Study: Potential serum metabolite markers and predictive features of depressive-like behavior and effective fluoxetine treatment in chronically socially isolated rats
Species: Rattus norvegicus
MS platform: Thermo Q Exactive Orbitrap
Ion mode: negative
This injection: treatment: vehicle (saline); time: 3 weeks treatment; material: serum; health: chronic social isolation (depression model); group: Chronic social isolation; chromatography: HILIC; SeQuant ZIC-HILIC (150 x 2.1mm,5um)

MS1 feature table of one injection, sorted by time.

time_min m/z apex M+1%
24.00 147.9403 1.1e4 -
24.00 175.0063 8.1e3 -
24.06 89.0077 1.2e4 -
24.06 108.0468 7.6e3 -
24.11 173.8321 3.8e4 -
24.11 182.8603 1.7e4 -
24.11 95.0258 1.5e4 -
24.11 160.9553 1.2e4 -
24.11 94.0056 1.0e4 -
24.11 192.9080 8.7e3 -
24.11 225.8898 7.5e3 -
24.17 198.9234 5.7e4 -
24.17 176.8271 5.3e4 -
24.17 222.8918 5.2e4 -
24.17 178.8660 3.8e4 -
24.17 154.9340 3.6e4 -
24.17 191.8434 3.5e4 -
24.17 195.8378 1.8e4 -
24.17 112.9829 1.7e4 -
24.17 138.8701 1.6e4 -
24.17 89.0363 1.6e4 -
24.17 228.8840 1.4e4 -
24.17 201.8487 1.4e4 -
24.17 262.7997 7.8e3 -
24.17 248.8496 7.8e3 -
24.22 136.8733 5.0e4 -
24.22 156.9307 2.2e4 -
24.22 110.9443 1.8e4 -
24.22 138.8723 9.1e3 -
24.22 100.9545 7.2e3 -
24.28 224.8888 5.7e4 -
24.28 186.9154 5.7e4 -
24.28 188.9124 5.2e4 -
24.28 180.8630 4.4e4 -
24.28 134.8764 4.2e4 -
24.28 200.9203 3.2e4 18
24.28 226.8864 3.0e4 -
24.28 190.9112 2.0e4 -
24.28 158.9296 1.5e4 -
24.28 175.8292 1.4e4 -
